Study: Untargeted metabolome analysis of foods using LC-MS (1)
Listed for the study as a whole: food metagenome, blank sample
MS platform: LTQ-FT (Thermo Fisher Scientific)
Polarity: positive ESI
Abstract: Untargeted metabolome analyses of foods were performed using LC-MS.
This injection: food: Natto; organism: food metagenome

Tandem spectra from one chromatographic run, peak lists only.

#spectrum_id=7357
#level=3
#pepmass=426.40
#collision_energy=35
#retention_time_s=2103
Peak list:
156.0200;25.02|199.0512;19.58|227.0930;43.02|228.0734;3.26|249.1479;6.10|
266.1945;6.34|267.1169;10.35|284.2400;11.13|341.2147;3.67|356.1819;36.55|
357.2498;3.27|397.3555;27.32|403.2653;4.13|408.8503;10.00|417.5462;100.00|
418.4738;14.18

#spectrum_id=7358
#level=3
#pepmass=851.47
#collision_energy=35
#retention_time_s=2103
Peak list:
284.2061;11.00|341.4419;9.41|355.6294;7.06|397.3564;11.12|455.2359;53.91|
520.3560;10.47|537.9762;8.76|540.4354;13.42|566.3798;30.69|568.4331;36.43|
625.3313;17.70|651.3174;12.12|678.4562;31.42|696.4372;100.00|714.1896;20.09|
815.3915;13.55|833.5614;24.05|834.3908;15.11

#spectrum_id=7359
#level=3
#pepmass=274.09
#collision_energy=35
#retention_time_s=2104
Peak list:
171.1635;7.75|177.0741;13.89|198.9998;100.00|256.1370;32.06

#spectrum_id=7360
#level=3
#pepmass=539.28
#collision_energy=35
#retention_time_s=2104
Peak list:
256.1695;100.00|260.9922;25.68|263.0312;24.48|284.2140;42.82|295.9409;27.00|
397.3888;44.97|407.4818;23.14|412.6987;35.23|426.3920;30.18|440.3951;54.93|
454.2159;41.02|473.9762;46.56|494.2834;23.79|495.5768;23.38|509.8702;49.95|
511.4537;47.12|518.6913;36.16|521.3842;96.53

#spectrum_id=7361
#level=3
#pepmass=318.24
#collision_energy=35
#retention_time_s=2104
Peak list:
141.0391;15.52|169.0510;100.00|221.1297;17.90|300.1824;6.27

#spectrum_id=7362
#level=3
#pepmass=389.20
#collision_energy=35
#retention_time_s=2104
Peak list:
140.9194;3.09|149.9700;4.45|169.0147;47.27|187.3831;4.96|212.0380;4.85|
221.1775;11.52|239.9704;100.00|257.9797;8.92|300.1725;9.95|318.2360;59.67|
328.0652;5.95|371.1467;23.80|372.5208;5.28

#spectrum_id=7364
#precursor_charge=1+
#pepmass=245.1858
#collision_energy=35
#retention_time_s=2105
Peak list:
85.9510;100.00|132.0292;14.66|199.1133;62.89|227.0286;44.95

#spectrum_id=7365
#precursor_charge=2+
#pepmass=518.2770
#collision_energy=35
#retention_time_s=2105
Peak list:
426.4312;100.00|851.4623;7.39|852.5044;3.23

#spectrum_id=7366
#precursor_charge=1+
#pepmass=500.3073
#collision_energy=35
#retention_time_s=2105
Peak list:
217.1340;100.00|316.2102;19.43|381.1771;4.05|482.2359;11.81|491.7472;5.01

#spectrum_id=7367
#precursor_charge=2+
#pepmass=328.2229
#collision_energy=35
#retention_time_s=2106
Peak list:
116.0579;11.24|198.8420;12.10|211.0952;27.98|213.0596;69.04|215.2239;100.00|
229.1453;12.32|243.2163;9.14|282.0253;11.33|304.7582;23.32|310.3556;12.28|
319.0102;17.26|340.3089;9.02|387.3432;10.64|419.1328;9.12|425.7609;9.39|
470.3512;8.55|555.5174;12.74|569.7229;15.09

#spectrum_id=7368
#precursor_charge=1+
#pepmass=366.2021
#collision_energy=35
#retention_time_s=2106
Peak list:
185.0926;3.69|233.1299;5.37|260.9974;100.00|348.2256;47.36

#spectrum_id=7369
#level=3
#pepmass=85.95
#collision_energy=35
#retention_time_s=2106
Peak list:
68.9360;100.00

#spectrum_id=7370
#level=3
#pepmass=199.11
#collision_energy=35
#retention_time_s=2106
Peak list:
69.0889;4.21|86.0335;100.00|114.0640;8.81|170.8281;5.34

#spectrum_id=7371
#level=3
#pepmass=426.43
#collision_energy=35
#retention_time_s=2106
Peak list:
156.0305;22.96|156.9810;3.50|199.0826;18.65|227.1194;42.99|249.2381;5.08|
266.0076;6.87|267.1147;9.68|284.1522;9.66|356.1448;25.07|357.3105;6.07|
397.3847;26.27|403.5893;8.14|408.5268;4.40|417.5461;100.00|418.4308;7.50

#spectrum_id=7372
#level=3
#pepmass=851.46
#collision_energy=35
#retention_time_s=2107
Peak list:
284.2093;22.00|356.2187;18.65|397.1134;10.16|449.1804;7.62|453.4673;7.45|
455.3067;12.32|537.9360;13.11|540.2559;15.31|548.1513;11.95|566.4633;7.01|
568.3146;16.93|625.4417;23.77|668.4833;15.28|678.5710;44.48|696.3165;100.00|
772.1007;8.02|833.5687;64.31|834.7112;17.70

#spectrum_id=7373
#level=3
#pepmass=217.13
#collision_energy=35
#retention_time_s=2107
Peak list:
69.8795;47.61|86.9173;3.06|116.0477;8.90|171.1636;5.27|199.0968;100.00

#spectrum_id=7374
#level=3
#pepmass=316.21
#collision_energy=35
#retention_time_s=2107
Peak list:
169.1162;20.52|197.0512;55.62|199.2473;8.17|217.1108;63.96|229.1089;9.45|
298.2114;100.00

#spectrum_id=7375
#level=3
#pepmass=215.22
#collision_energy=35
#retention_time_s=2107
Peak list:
68.0784;11.72|70.0285;58.89|169.0885;100.00|172.2053;38.11|175.2090;26.81|
197.0492;25.56

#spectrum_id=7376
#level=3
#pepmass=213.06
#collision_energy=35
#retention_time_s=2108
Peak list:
74.1192;22.97|185.1552;100.00

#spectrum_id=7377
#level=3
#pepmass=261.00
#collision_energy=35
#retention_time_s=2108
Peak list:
233.1652;100.00

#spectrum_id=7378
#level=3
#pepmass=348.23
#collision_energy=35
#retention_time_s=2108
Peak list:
201.1148;17.35|263.1635;100.00

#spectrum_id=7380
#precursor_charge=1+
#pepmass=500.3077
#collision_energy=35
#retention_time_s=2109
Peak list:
199.1156;3.77|217.1511;100.00|316.1425;11.73|381.3224;4.88|482.3719;6.86

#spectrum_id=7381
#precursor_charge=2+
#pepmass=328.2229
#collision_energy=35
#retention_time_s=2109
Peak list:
115.9521;42.11|183.0958;4.21|185.0912;5.84|211.0736;15.88|212.9851;100.00|
215.1684;29.15|311.1529;3.37|318.6198;3.13

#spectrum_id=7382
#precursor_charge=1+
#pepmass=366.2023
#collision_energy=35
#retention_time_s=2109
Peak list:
233.1638;5.18|261.0312;100.00|348.2896;47.34|356.9913;5.09

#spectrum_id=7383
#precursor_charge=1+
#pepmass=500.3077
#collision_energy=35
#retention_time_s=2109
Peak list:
217.1019;100.00|218.1066;49.44|316.2158;12.78|317.1747;13.55|354.2327;3.30|
375.8369;4.78|382.2275;3.03|483.2726;15.30|492.0875;20.85

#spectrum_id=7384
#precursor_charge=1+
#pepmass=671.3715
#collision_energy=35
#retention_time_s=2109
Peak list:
212.0758;4.58|324.3056;3.08|341.2067;8.77|358.1871;100.00|458.2610;4.45|
471.3734;20.26|507.2311;3.09|525.2664;7.91|635.3466;4.12|636.3633;9.86|
653.3865;12.39|654.3736;9.63

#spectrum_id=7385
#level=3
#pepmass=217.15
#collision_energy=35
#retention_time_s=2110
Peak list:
69.9442;51.81|115.9855;10.68|119.9130;4.70|171.1691;6.96|199.1053;100.00

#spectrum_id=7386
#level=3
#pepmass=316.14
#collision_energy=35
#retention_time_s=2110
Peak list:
119.8545;3.25|168.9787;7.39|197.0605;41.63|217.0703;53.37|229.1813;16.00|
298.2014;100.00

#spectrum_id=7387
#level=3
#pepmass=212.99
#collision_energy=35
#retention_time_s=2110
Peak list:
64.8219;10.46|185.0878;100.00

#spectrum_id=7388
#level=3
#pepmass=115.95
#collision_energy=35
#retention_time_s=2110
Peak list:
69.9508;100.00

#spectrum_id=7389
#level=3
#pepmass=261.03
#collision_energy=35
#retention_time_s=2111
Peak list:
233.1829;100.00

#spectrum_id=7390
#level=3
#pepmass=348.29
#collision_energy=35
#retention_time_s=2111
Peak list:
201.1202;21.14|263.1606;100.00

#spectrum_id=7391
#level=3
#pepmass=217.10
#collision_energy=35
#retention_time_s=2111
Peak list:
69.9206;56.05|119.9557;5.51|199.0246;100.00

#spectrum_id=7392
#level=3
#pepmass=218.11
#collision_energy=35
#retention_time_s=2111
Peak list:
69.9354;19.86|70.9386;18.69|74.0528;3.03|115.9967;14.33|199.9702;100.00

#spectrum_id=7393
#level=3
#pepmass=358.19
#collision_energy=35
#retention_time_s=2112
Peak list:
147.0151;3.48|212.1026;90.38|243.9579;6.38|261.1309;24.40|323.0698;7.95|
324.1477;10.68|340.4266;21.02|341.2776;100.00

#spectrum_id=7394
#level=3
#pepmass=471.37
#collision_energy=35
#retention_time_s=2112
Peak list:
183.0289;7.58|208.9980;19.85|211.0942;10.27|212.0834;15.58|213.3661;11.16|
226.1342;29.57|227.1412;10.92|243.3434;38.96|244.2984;16.13|261.1513;52.34|
325.2322;25.85|341.3450;14.39|342.3002;6.77|343.1501;14.47|358.1644;71.29|
426.4234;5.37|437.4403;4.29|454.0915;100.00

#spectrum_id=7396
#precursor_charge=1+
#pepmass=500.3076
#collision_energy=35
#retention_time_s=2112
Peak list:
217.0506;100.00|316.2791;15.31|482.2691;7.64

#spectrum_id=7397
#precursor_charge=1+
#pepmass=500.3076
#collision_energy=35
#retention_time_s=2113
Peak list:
217.0884;100.00|218.1691;16.76|316.2261;13.59|317.3160;3.50|482.2683;5.79|
483.2610;4.37|491.8133;3.10

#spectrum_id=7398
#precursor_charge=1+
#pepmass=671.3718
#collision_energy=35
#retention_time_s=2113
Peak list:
212.0388;6.00|341.1628;7.20|358.1970;100.00|471.2985;21.86|525.3641;7.52|
635.3963;4.60|636.3483;10.40|653.3824;11.51|654.4006;9.26

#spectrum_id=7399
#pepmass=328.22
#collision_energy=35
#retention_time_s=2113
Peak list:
115.9393;43.55|183.1572;7.52|185.0768;4.67|211.0534;44.97|212.0160;3.78|
213.0200;100.00|215.1648;68.46|319.1957;4.36

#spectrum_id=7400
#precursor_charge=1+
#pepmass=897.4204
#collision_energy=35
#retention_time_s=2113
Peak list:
465.2447;10.57|532.2626;9.77|564.3140;6.88|566.3455;15.25|584.3477;47.39|
613.2836;6.86|631.2981;42.50|643.4053;5.10|647.4303;7.50|649.2817;6.99|
661.2566;9.55|697.3991;30.49|732.2061;5.99|742.3831;11.15|760.4630;100.00|
778.3817;32.71|861.4813;9.69|879.4451;75.10

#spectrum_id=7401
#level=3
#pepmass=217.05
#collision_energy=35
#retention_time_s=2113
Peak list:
69.9303;52.54|116.0492;12.29|130.0199;5.31|199.0795;100.00

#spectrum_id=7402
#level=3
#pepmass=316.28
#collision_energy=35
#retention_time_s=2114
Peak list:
120.2590;4.49|196.9442;43.97|199.0780;4.40|217.1757;31.42|229.1979;16.10|
298.2134;100.00

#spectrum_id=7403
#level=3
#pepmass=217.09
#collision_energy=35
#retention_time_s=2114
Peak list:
69.9212;55.08|116.0166;9.45|130.0447;4.68|170.9978;3.28|199.0334;100.00

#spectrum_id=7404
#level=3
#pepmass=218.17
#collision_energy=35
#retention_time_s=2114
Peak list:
69.9501;34.16|71.0083;12.23|116.9250;10.45|130.8418;5.66|187.2879;5.44|
200.1197;100.00

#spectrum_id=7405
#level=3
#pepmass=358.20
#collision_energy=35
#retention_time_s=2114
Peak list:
147.0300;4.16|212.0446;100.00|261.2172;22.79|323.1313;10.77|324.2209;6.77|
340.4911;32.79|341.2291;89.31

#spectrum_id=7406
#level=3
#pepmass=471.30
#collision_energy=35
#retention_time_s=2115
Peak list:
211.2330;19.32|226.1672;44.56|227.1528;10.49|229.3915;6.77|243.1940;4.11|
244.1371;32.67|261.1512;79.98|325.3289;7.14|341.3074;11.15|343.1849;3.29|
358.2011;98.97|367.0530;5.18|425.1815;7.31|426.0021;4.22|436.4889;10.02|
437.1993;9.46|453.3135;26.34|454.3681;100.00

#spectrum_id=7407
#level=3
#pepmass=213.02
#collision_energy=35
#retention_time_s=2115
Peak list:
185.0042;100.00

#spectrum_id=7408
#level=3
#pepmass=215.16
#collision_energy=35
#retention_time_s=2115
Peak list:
69.9239;90.53|169.0074;100.00|196.7301;3.98

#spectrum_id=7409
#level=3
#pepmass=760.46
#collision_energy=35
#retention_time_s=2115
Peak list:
465.1920;11.51|486.5773;7.98|528.2054;15.44|532.4407;12.00|536.2498;10.21|
546.3820;15.94|564.3425;23.10|578.5188;10.39|629.5026;10.16|643.3311;48.24|
647.1805;62.11|661.3846;100.00|685.5335;20.01|688.5561;10.35|714.6132;14.44|
715.3657;28.10|732.4685;27.12|742.4134;99.37

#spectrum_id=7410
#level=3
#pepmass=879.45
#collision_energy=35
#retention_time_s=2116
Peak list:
486.2964;12.68|532.2488;14.04|566.3560;60.11|586.2691;10.10|613.4565;16.11|
629.0134;11.92|631.2073;40.55|643.2984;21.80|649.3336;16.41|679.4775;40.77|
724.1896;15.16|732.2993;15.41|742.3493;46.12|760.4246;78.86|778.4467;15.27|
835.4437;11.76|843.4304;11.09|861.4573;100.00

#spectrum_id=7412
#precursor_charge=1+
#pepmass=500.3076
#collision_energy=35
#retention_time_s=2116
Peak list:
217.0466;100.00|218.1549;17.09|316.1873;12.46|317.2055;3.58|482.2665;7.45|
483.3350;4.28

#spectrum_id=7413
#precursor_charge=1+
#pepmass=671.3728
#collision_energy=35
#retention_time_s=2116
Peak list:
212.0587;6.32|341.1526;9.56|358.2208;100.00|471.3590;22.33|525.3904;7.40|
635.3970;3.89|636.3511;11.04|653.3358;12.37|654.4138;7.81

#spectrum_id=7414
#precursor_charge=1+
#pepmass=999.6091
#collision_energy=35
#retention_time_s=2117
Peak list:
386.3077;13.09|607.3477;33.96|625.4467;26.25|663.5420;10.36|668.5193;8.07|
688.6149;12.81|756.5244;14.40|760.4240;10.06|798.5841;9.74|801.8506;9.73|
851.5646;18.36|853.4071;14.25|869.4631;37.77|874.5719;7.33|954.5438;9.84|
970.5515;9.92|981.5417;47.49|982.3574;100.00

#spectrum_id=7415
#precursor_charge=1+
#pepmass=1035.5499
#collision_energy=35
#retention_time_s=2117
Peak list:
356.2824;9.30|397.2648;10.11|455.2603;15.70|540.4127;12.23|568.3706;13.55|
639.4365;71.97|696.3433;27.88|724.4921;16.91|734.3697;9.77|752.3469;72.07|
767.4446;19.31|851.4736;100.00|852.4758;9.74|862.4813;9.34|880.4261;44.90|
989.5220;10.27|1017.5475;73.39|1018.5684;25.83

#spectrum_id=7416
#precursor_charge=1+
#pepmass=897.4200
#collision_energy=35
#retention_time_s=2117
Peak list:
465.2627;14.39|518.1440;4.86|532.2445;11.09|548.3535;4.81|564.1549;5.07|
566.3218;12.90|584.3156;49.29|613.2713;5.82|631.2488;45.95|647.2990;9.89|
649.2943;10.11|661.3546;10.88|697.3046;31.03|742.4559;10.48|760.3688;100.00|
778.4421;26.32|861.4171;12.46|879.4018;88.77

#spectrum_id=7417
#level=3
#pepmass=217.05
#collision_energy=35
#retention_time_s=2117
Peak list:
69.8898;67.72|116.0417;8.42|199.0783;100.00

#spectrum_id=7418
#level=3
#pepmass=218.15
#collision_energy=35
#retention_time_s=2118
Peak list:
69.8770;26.20|71.0160;17.08|117.0787;4.04|121.1204;4.44|131.1307;4.50|
145.8397;3.73|200.1087;100.00

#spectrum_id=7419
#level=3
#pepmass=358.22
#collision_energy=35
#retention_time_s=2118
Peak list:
147.0273;5.90|184.1632;6.70|212.0818;94.19|244.1185;3.19|261.1387;20.50|
323.1686;8.92|324.2011;6.16|340.3298;22.33|341.2916;100.00

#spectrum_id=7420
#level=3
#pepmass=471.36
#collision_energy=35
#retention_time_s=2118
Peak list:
183.0256;4.75|210.7230;8.44|211.9201;8.97|225.9035;44.43|227.0533;15.27|
228.1944;5.68|243.1010;19.31|244.2358;30.69|261.1190;61.47|324.8026;7.48|
325.4391;18.42|339.0528;6.46|340.3456;13.71|343.1612;11.40|358.2872;100.00|
426.3657;6.88|453.4511;11.81|454.3378;54.30

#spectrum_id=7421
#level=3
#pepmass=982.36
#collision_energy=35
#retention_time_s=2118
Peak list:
455.2189;41.46|458.0495;73.39|867.4678;77.20|963.8604;100.00

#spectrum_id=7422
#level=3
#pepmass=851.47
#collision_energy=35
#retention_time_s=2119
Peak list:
248.1123;12.41|356.3275;12.37|397.2346;19.52|455.3577;21.52|467.0671;10.71|
537.8564;13.66|566.2464;26.83|568.2974;33.79|583.3990;12.36|625.2692;19.76|
668.2429;27.12|678.3969;57.67|696.3477;100.00|714.3547;11.25|805.5582;33.18|
815.3884;21.44|833.5093;98.05|834.4391;16.13

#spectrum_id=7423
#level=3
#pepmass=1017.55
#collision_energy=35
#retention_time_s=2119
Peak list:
450.2614;26.76|455.4130;30.81|563.4573;38.28|662.4930;64.50|679.0959;18.05|
707.6271;20.91|722.1686;26.54|724.7653;18.66|791.7682;25.46|815.6930;28.54|
833.4291;30.79|880.7192;19.37|887.5275;36.84|904.5554;95.56|973.6934;85.35|
989.6506;100.00|999.5820;87.45|1000.5480;62.30

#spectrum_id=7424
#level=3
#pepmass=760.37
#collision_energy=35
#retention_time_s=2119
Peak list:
407.2907;10.14|465.1121;8.51|532.3065;9.13|564.1653;37.13|586.1790;6.48|
597.3461;10.44|619.4910;7.70|632.3642;12.89|643.1002;29.86|647.2800;26.20|
661.3412;65.87|667.4206;8.53|685.3203;22.74|714.1638;6.67|715.3067;15.94|
724.3882;10.35|732.2708;36.01|742.1840;100.00

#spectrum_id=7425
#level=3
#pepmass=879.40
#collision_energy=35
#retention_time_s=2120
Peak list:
335.9653;12.33|465.1349;14.22|532.1946;10.52|548.2435;19.06|566.2937;63.43|
584.2031;27.78|613.2556;17.63|631.4925;65.19|643.2021;13.51|649.5161;24.94|
661.2779;17.02|679.3995;35.33|742.2604;35.45|744.2990;11.13|760.4572;66.26|
778.4295;14.42|825.0115;12.12|861.4506;100.00

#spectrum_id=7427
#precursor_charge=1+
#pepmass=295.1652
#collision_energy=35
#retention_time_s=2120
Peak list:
136.0303;100.00|166.0816;5.53|249.0920;23.25|250.1779;6.62|277.0677;10.44|
278.1069;77.83

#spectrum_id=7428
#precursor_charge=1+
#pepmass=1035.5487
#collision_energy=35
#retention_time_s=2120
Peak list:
455.2573;24.51|540.2654;12.09|568.3170;13.73|621.3539;12.27|625.4651;11.59|
639.4147;75.49|696.4012;36.47|724.5250;17.58|734.5040;12.16|752.4033;79.39|
767.3914;19.06|851.4280;100.00|852.5598;10.71|862.5992;11.07|880.4358;55.71|
989.5142;10.01|1017.5315;86.67|1018.5171;31.45

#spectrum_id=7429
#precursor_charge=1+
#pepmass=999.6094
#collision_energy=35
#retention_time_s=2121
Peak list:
361.4138;17.82|625.3823;38.82|654.2382;22.50|657.4001;21.20|687.4103;24.61|
688.4005;58.64|763.9539;19.10|775.3206;17.81|857.3873;27.32|862.7450;20.70|
879.9615;20.40|890.8413;25.39|916.4143;31.05|924.9490;39.04|963.6118;36.50|
981.5552;100.00|982.6042;29.83|988.0369;30.35

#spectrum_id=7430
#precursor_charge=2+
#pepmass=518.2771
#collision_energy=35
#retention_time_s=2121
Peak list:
426.4907;100.00|427.3599;5.68|851.4810;8.58|852.5388;4.26

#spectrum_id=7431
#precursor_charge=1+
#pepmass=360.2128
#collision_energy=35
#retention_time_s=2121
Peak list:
132.0485;4.46|156.1231;11.04|189.0901;3.16|194.9195;6.32|223.0628;53.27|
228.0692;11.72|229.1209;7.63|241.0667;21.14|243.1602;11.32|324.2374;54.79|
342.1174;100.00

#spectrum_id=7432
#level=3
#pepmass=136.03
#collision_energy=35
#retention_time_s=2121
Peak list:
90.9719;4.18|118.9098;100.00

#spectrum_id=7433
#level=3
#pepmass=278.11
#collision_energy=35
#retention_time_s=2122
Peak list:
120.9915;10.25|146.9559;4.12|232.1508;19.19|236.0608;6.41|250.1524;100.00|
260.1417;10.12

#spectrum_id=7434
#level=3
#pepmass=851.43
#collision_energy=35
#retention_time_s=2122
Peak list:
356.1414;9.16|397.3208;14.12|455.1777;43.68|496.3455;13.23|540.2357;21.77|
566.1772;12.68|568.3182;52.98|583.3601;10.22|607.3787;11.12|650.7103;14.99|
678.4102;52.64|679.4962;9.31|696.4711;100.00|714.3875;12.27|805.5065;16.54|
815.4899;11.85|833.4690;59.23|834.5833;20.12

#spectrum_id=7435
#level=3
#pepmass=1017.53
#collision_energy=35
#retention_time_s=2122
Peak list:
540.5477;14.99|563.3525;14.66|568.4007;23.93|659.3489;17.05|662.4150;33.96|
786.2379;17.77|791.4860;17.82|805.6036;12.61|833.5190;28.17|862.8351;15.21|
886.4445;22.25|887.5559;24.71|904.5093;30.64|918.2747;15.36|973.6434;28.37|
989.7522;34.28|999.5531;100.00|1000.5713;61.91
